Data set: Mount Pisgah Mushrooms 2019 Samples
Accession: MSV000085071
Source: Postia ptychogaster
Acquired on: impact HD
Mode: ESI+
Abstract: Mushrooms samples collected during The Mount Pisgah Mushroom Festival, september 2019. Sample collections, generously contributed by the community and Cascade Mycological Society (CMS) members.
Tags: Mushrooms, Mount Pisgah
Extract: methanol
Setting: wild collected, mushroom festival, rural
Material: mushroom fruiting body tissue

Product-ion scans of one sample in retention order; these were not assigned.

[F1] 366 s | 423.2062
161.0425 [7]; 185.0777 [7]; 219.1264 [5]; 351.2161 [9]; 379.2139 [100]; 380.2128 [23]; 421.2192 [7]

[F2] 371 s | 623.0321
269.9242 [5]; 287.9347 [4]; 289.9305 [7]; 290.9151 [5]; 291.9280 [5]; 331.9431 [11]; 351.9516 [8]; 353.9488 [6]; 393.9637 [20]; 395.9598 [4]; 413.9698 [11]; 415.9652 [16]; 455.9820 [20]; 457.9800 [8]; 475.9894 [21]; 477.9838 [42]; 540.0044 [99]; 541.0049 [9]; 558.0151 [31]; 623.0311 [100]

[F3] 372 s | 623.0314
204.9551 [4]; 287.9357 [5]; 289.9302 [6]; 331.9428 [9]; 351.9519 [7]; 373.9567 [4]; 391.9687 [4]; 393.9635 [20]; 395.9616 [6]; 413.9724 [13]; 415.9668 [14]; 455.9821 [15]; 457.9800 [5]; 475.9875 [19]; 477.9842 [37]; 478.9833 [4]; 540.0036 [95]; 541.0067 [10]; 558.0143 [26]; 623.0325 [100]

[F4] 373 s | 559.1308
86.0674 [1]; 140.0445 [2]; 227.0271 [2]; 422.2229 [2]; 559.1299 [100]

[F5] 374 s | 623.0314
287.9333 [4]; 291.9255 [5]; 331.9451 [11]; 351.9501 [11]; 353.9502 [4]; 373.9562 [4]; 391.9690 [4]; 393.9630 [23]; 413.9714 [15]; 415.9644 [15]; 455.9836 [17]; 457.9801 [6]; 475.9906 [21]; 477.9854 [38]; 540.0029 [89]; 541.0045 [9]; 558.0130 [27]; 559.0187 [5]; 623.0312 [100]

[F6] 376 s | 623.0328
125.9672 [5]; 269.9249 [4]; 287.9337 [4]; 289.9310 [7]; 291.9245 [5]; 331.9440 [11]; 351.9506 [9]; 353.9482 [4]; 393.9633 [20]; 413.9713 [10]; 415.9671 [12]; 455.9825 [17]; 457.9755 [5]; 475.9884 [21]; 477.9850 [35]; 540.0035 [85]; 541.0045 [10]; 558.0145 [25]; 623.0318 [100]

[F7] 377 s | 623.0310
269.9221 [5]; 289.9325 [7]; 291.9298 [5]; 311.9380 [6]; 329.9485 [5]; 331.9437 [10]; 351.9509 [9]; 353.9483 [6]; 373.9559 [5]; 393.9640 [19]; 395.9592 [5]; 413.9724 [12]; 415.9660 [10]; 455.9819 [16]; 457.9780 [7]; 475.9897 [19]; 477.9852 [37]; 478.9787 [5]; 540.0044 [98]; 541.0054 [13]; 558.0173 [31]; 623.0312 [100]

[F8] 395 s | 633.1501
80.9198 [2]; 184.8706 [2]; 242.8347 [1]; 285.0041 [2]; 285.9954 [2]; 355.0662 [1]; 356.0692 [2]; 357.0605 [2]; 573.4323 [1]; 631.4545 [2]; 631.4904 [2]; 633.1501 [100]

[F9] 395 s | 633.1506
132.9651 [1]; 184.8707 [2]; 223.0495 [3]; 227.1584 [1]; 301.0440 [1]; 355.0684 [1]; 357.0678 [1]; 360.0311 [1]; 361.0068 [2]; 629.4966 [1]; 631.4224 [1]; 633.1494 [100]

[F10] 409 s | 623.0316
289.9301 [7]; 331.9437 [12]; 351.9489 [7]; 353.9458 [6]; 393.9652 [19]; 413.9721 [12]; 415.9667 [13]; 455.9821 [15]; 457.9803 [5]; 475.9906 [18]; 477.9851 [34]; 540.0036 [89]; 541.0081 [9]; 558.0170 [34]; 559.0192 [5]; 623.0322 [100]

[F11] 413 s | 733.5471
175.0438 [3]; 184.0547 [14]; 204.9918 [4]; 236.1324 [6]; 271.1030 [4]; 277.2103 [3]; 399.2174 [3]; 437.1826 [3]; 474.3737 [27]; 575.5045 [10]; 577.5166 [5]; 597.4915 [5]; 730.9833 [4]; 733.5466 [100]

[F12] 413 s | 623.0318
289.9298 [5]; 291.9248 [4]; 331.9454 [8]; 351.9503 [7]; 393.9634 [19]; 395.9605 [4]; 413.9725 [13]; 415.9668 [11]; 455.9828 [20]; 457.9792 [4]; 475.9874 [16]; 477.9850 [32]; 478.9834 [5]; 540.0039 [84]; 541.0065 [8]; 558.0149 [29]; 623.0312 [100]

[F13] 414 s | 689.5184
123.0191 [5]; 135.0947 [5]; 176.0467 [5]; 223.0439 [5]; 284.7986 [5]; 353.2540 [5]; 355.0656 [8]; 437.1900 [7]; 549.4822 [5]; 550.5014 [5]; 686.4389 [14]; 687.4504 [10]; 689.5193 [100]

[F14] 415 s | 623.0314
274.9178 [4]; 289.9328 [9]; 290.9186 [5]; 291.9253 [4]; 311.9413 [4]; 329.9492 [4]; 331.9436 [9]; 351.9551 [6]; 393.9643 [21]; 395.9599 [4]; 413.9704 [14]; 415.9638 [13]; 455.9818 [16]; 457.9770 [4]; 475.9893 [20]; 476.9905 [4]; 477.9870 [37]; 540.0040 [86]; 541.0021 [13]; 558.0154 [33]; 623.0309 [100]

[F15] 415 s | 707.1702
86.0666 [1]; 361.0099 [1]; 495.2685 [2]; 551.3226 [4]; 645.0215 [2]; 704.4526 [1]; 705.4881 [2]; 705.5400 [2]; 707.1705 [100]

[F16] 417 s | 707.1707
109.0749 [1]; 123.0138 [1]; 123.0951 [1]; 132.9621 [1]; 161.9937 [1]; 175.0413 [1]; 299.0509 [1]; 301.0514 [1]; 355.0638 [1]; 357.0608 [4]; 430.0804 [2]; 622.0328 [2]; 663.4601 [1]; 687.5449 [1]; 705.5227 [2]; 707.1703 [100]

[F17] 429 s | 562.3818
86.0670 [100]; 88.0849 [8]; 176.0514 [5]; 184.8685 [7]; 281.2822 [5]; 282.2689 [39]; 310.3008 [21]; 327.3250 [5]; 499.2726 [18]; 500.2690 [10]; 559.3925 [7]; 559.5138 [73]; 560.5148 [21]

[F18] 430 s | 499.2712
80.9213 [4]; 86.0696 [5]; 145.0546 [4]; 175.0377 [4]; 176.0441 [8]; 184.8698 [5]; 184.9593 [4]; 256.1175 [4]; 309.1255 [4]; 497.2637 [7]; 497.3770 [9]; 499.2689 [100]

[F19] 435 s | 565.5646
84.0136 [2]; 86.0668 [4]; 90.9488 [2]; 97.0781 [3]; 162.9776 [2]; 175.0415 [2]; 184.8691 [4]; 184.9608 [5]; 202.0243 [2]; 223.0771 [2]; 255.1125 [3]; 281.2816 [20]; 282.2660 [100]; 283.2697 [15]; 299.2935 [36]; 300.2982 [9]; 309.3134 [24]; 310.2996 [91]; 311.3015 [29]; 327.3258 [23]; 328.3274 [5]; 395.1581 [3]; 562.3936 [2]; 563.3077 [3]; 563.3709 [4]; 565.5662 [5]

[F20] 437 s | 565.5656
86.0675 [4]; 239.0799 [2]; 251.1101 [2]; 281.2835 [17]; 282.2664 [94]; 283.2711 [21]; 284.2799 [3]; 299.2940 [29]; 300.2971 [4]; 309.3148 [20]; 310.3005 [100]; 311.3033 [21]; 312.3105 [4]; 327.3277 [22]; 328.3325 [9]; 563.3493 [2]; 565.5629 [10]

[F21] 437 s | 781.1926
122.0742 [1]; 146.9570 [1]; 167.0369 [1]; 184.0546 [4]; 284.8054 [2]; 284.9947 [2]; 299.0479 [1]; 300.0445 [1]; 301.0433 [1]; 343.0153 [2]; 355.0624 [1]; 357.0623 [3]; 358.0686 [2]; 359.0240 [1]; 361.0179 [1]; 371.0940 [2]; 373.0865 [1]; 429.0905 [2]; 430.0826 [1]; 599.5013 [2]; 723.4947 [1]; 779.5731 [2]; 781.1918 [100]

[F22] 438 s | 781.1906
122.0728 [2]; 149.0259 [1]; 184.0562 [2]; 207.9797 [1]; 224.0534 [2]; 226.0235 [1]; 284.8045 [2]; 284.9977 [1]; 299.0504 [3]; 300.0512 [2]; 301.0531 [1]; 342.0077 [1]; 355.0583 [3]; 356.0606 [3]; 357.0645 [4]; 358.0648 [2]; 359.0224 [1]; 359.0598 [1]; 360.0196 [2]; 361.0205 [2]; 372.0946 [1]; 373.0889 [2]; 429.0883 [1]; 430.0913 [1]; 431.0829 [1]; 599.5135 [1]; 643.5257 [1]; 777.5779 [1]; 781.1909 [100]

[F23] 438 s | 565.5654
86.0668 [4]; 105.0424 [3]; 281.2822 [17]; 282.2672 [100]; 283.2681 [20]; 299.2926 [21]; 300.2948 [8]; 309.3160 [16]; 310.3000 [98]; 311.3029 [19]; 312.3119 [3]; 327.3271 [25]; 328.3304 [7]; 563.4000 [3]; 565.5690 [9]

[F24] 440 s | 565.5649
86.0681 [4]; 281.2835 [17]; 282.2670 [100]; 283.2690 [20]; 284.2752 [2]; 299.2947 [18]; 300.2973 [2]; 309.3167 [21]; 310.3004 [81]; 311.3026 [23]; 327.3271 [18]; 328.3302 [6]; 565.5630 [9]

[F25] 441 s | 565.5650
86.0695 [4]; 281.2840 [19]; 282.2672 [94]; 283.2700 [22]; 299.2945 [22]; 300.2963 [7]; 309.3158 [15]; 310.3001 [100]; 311.3025 [23]; 327.3260 [22]; 328.3292 [6]; 565.5651 [6]

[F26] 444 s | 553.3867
105.0430 [7]; 162.0308 [9]; 176.0484 [10]; 280.9890 [5]; 313.1712 [56]; 314.1714 [9]; 550.6247 [56]; 551.3563 [100]; 551.6257 [28]; 553.3867 [31]

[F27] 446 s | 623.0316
269.9234 [5]; 289.9339 [7]; 290.9152 [5]; 291.9244 [4]; 331.9419 [15]; 333.9373 [6]; 351.9513 [8]; 353.9465 [5]; 373.9585 [4]; 393.9649 [24]; 413.9691 [15]; 415.9651 [15]; 416.9499 [4]; 455.9805 [18]; 457.9871 [5]; 475.9883 [20]; 477.9851 [36]; 478.9845 [5]; 540.0021 [86]; 541.0087 [12]; 558.0171 [26]; 623.0327 [100]

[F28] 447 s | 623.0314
125.9675 [5]; 269.9224 [5]; 289.9318 [8]; 290.9149 [8]; 291.9273 [4]; 331.9426 [7]; 333.9411 [6]; 351.9548 [14]; 373.9563 [7]; 393.9626 [19]; 413.9744 [10]; 415.9670 [12]; 455.9838 [17]; 457.9753 [4]; 475.9897 [12]; 477.9856 [33]; 478.9865 [6]; 540.0059 [84]; 541.0067 [9]; 558.0158 [26]; 621.4109 [5]; 623.0318 [100]

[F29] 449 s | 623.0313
269.9291 [5]; 289.9305 [6]; 290.9182 [4]; 291.9292 [4]; 331.9436 [12]; 351.9512 [11]; 373.9542 [5]; 393.9651 [21]; 413.9685 [11]; 415.9663 [12]; 455.9812 [22]; 457.9821 [6]; 475.9897 [18]; 477.9857 [32]; 493.9958 [4]; 540.0052 [100]; 541.0088 [13]; 558.0160 [31]; 623.0313 [96]

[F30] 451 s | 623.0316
125.9664 [6]; 269.9239 [5]; 274.9189 [5]; 289.9318 [6]; 291.9269 [5]; 331.9445 [17]; 351.9539 [8]; 353.9478 [6]; 373.9592 [4]; 391.9672 [5]; 393.9635 [22]; 413.9705 [14]; 415.9707 [11]; 455.9835 [17]; 475.9896 [22]; 477.9849 [38]; 540.0042 [100]; 541.0074 [8]; 558.0172 [32]; 623.0330 [99]
